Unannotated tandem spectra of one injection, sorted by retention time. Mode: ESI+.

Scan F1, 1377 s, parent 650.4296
mz  norm. int.
649.451  4
650.428  100

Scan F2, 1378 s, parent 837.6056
mz  norm. int.
90.977  4
226.952  6
362.926  4
430.913  4
837.606  100

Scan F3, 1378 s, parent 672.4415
mz  norm. int.
90.977  2
129.987  2
226.952  4
265.963  5
672.442  100

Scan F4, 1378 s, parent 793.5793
mz  norm. int.
759.526  4
760.023  4
793.580  100

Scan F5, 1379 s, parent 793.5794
mz  norm. int.
759.520  4
760.022  2
793.579  100

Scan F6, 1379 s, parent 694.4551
mz  norm. int.
693.476  2
694.456  100

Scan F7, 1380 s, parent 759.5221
mz  norm. int.
694.456  4
757.032  5
757.557  11
759.523  100

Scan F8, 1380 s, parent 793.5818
mz  norm. int.
759.526  6
760.026  4
760.531  2
793.580  100

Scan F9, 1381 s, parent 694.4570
mz  norm. int.
227.200  3
694.456  100

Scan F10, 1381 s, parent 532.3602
mz  norm. int.
226.953  2
532.359  100

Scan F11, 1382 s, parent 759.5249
mz  norm. int.
694.457  3
757.560  10
759.524  100

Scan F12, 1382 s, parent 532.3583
mz  norm. int.
226.953  2
532.358  100

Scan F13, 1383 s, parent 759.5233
mz  norm. int.
226.952  4
311.295  3
757.557  6
759.524  100

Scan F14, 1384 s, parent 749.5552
mz  norm. int.
226.952  3
716.465  9
716.970  11
717.470  3
747.018  4
747.519  3
747.612  9
749.553  100

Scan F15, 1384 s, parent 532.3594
mz  norm. int.
226.951  3
532.359  100

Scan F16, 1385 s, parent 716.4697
mz  norm. int.
715.546  3
716.468  100

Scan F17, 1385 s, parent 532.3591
mz  norm. int.
90.977  3
226.951  3
532.359  100

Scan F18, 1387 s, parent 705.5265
mz  norm. int.
90.977  13
158.964  5
226.951  49
227.956  4
265.962  5
294.940  5
362.927  16
430.914  4
705.527  100

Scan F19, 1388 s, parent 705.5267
mz  norm. int.
90.976  14
158.965  3
226.951  44
265.963  5
294.939  4
362.927  8
705.526  100

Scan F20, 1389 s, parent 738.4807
mz  norm. int.
90.977  16
129.987  12
226.952  22
265.962  20
362.927  6
401.938  6
430.914  6
738.481  100

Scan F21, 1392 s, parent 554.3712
mz  norm. int.
226.951  7
552.358  6
554.371  100

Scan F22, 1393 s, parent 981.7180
mz  norm. int.
90.977  4
129.987  4
226.952  6
265.963  4
979.705  59
981.719  100

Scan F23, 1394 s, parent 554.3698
mz  norm. int.
554.371  100

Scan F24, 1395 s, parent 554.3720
mz  norm. int.
226.954  3
554.371  100

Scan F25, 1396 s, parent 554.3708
mz  norm. int.
226.952  2
554.371  100

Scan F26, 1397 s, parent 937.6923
mz  norm. int.
90.976  11
226.952  22
265.963  5
935.678  80
937.693  100

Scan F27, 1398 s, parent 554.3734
mz  norm. int.
226.952  2
552.358  2
554.371  100

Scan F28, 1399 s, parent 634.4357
mz  norm. int.
90.977  41
158.965  9
226.952  100
227.954  5
294.939  6
362.927  29
430.913  10
634.433  100

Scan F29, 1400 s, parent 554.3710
mz  norm. int.
90.977  3
552.362  2
554.372  100

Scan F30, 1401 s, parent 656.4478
mz  norm. int.
90.977  3
226.951  7
656.446  100

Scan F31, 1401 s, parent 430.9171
mz  norm. int.
90.977  60
158.964  89
226.951  100
227.954  4
429.318  19

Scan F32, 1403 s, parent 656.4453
mz  norm. int.
90.977  3
226.952  5
265.963  3
656.447  100

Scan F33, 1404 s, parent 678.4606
mz  norm. int.
226.952  4
678.459  100

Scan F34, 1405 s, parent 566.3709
mz  norm. int.
90.977  37
158.964  10
226.952  100
227.955  3
294.940  8
362.928  13
430.915  2
566.372  25

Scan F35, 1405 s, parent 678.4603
mz  norm. int.
226.951  3
678.460  100

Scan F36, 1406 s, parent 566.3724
mz  norm. int.
90.977  38
158.965  8
226.952  100
227.957  3
294.940  6
362.927  16
430.914  4
566.372  27

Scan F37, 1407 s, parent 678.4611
mz  norm. int.
226.951  3
678.460  100

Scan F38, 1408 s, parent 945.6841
mz  norm. int.
90.977  17
129.988  10
158.964  5
226.951  9
265.964  9
362.928  6
401.937  10
430.912  6
469.924  9
945.684  100

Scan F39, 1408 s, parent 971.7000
mz  norm. int.
90.976  8
158.965  4
226.952  6
362.926  6
430.914  6
498.900  2
971.700  100

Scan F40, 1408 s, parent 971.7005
mz  norm. int.
90.977  4
158.965  1
226.952  3
362.927  3
430.915  4
971.701  100

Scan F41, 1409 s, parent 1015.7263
mz  norm. int.
90.976  5
158.965  2
226.952  3
265.964  1
362.926  2
430.915  2
469.927  3
733.470  2
1015.728  100

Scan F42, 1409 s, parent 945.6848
mz  norm. int.
90.977  6
129.988  2
158.964  3
226.952  5
265.964  3
362.927  4
401.938  4
469.925  4
943.647  6
945.685  100

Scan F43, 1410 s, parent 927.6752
mz  norm. int.
129.989  1
226.952  1
430.914  1
927.675  100

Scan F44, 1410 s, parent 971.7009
mz  norm. int.
90.977  2
158.964  1
226.952  1
265.962  1
362.929  1
430.915  2
689.444  1
690.447  1
771.528  1
971.702  100

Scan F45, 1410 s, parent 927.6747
mz  norm. int.
90.977  1
226.951  1
645.419  1
727.493  1
927.675  100

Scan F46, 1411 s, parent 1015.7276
mz  norm. int.
90.977  2
129.988  1
158.965  1
226.952  1
362.928  1
430.913  1
469.925  1
733.469  1
805.491  1
815.550  1
819.510  1
1015.726  100

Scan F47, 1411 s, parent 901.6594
mz  norm. int.
90.977  2
226.951  3
899.620  6
901.656  100

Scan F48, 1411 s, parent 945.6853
mz  norm. int.
90.977  10
129.988  7
158.963  6
226.952  7
265.962  6
362.928  3
430.914  5
469.925  6
943.647  49
945.683  100

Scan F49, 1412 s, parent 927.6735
mz  norm. int.
645.418  1
927.674  100

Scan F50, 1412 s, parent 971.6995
mz  norm. int.
90.977  1
226.952  1
362.926  1
430.914  1
689.444  1
771.520  1
971.700  100

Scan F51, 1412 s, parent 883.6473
mz  norm. int.
226.952  1
883.647  100

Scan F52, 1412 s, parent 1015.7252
mz  norm. int.
90.976  1
129.988  1
158.964  1
226.951  1
430.916  1
469.924  1
733.469  1
815.549  1
1015.725  100

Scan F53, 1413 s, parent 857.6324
mz  norm. int.
90.976  4
226.952  6
265.963  3
362.928  2
857.631  100

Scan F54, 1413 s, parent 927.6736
mz  norm. int.
645.417  1
927.674  100

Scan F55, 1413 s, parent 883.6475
mz  norm. int.
883.649  100

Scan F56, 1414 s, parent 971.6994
mz  norm. int.
90.977  2
226.952  1
362.927  1
430.915  2
689.445  1
771.526  1
971.702  100

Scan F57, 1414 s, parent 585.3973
mz  norm. int.
226.952  1
585.398  100

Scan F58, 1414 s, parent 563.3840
mz  norm. int.
90.977  6
226.952  14
362.925  2
561.399  4
563.385  100

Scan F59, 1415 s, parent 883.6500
mz  norm. int.
883.648  100

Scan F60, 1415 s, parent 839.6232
mz  norm. int.
90.977  3
226.952  3
265.962  1
362.927  2
430.915  2
839.622  100

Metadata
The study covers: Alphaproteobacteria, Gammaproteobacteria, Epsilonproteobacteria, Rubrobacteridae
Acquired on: maXis
Extract: acetone extract of biomass
Method: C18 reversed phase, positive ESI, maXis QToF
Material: bacterial cells
Title: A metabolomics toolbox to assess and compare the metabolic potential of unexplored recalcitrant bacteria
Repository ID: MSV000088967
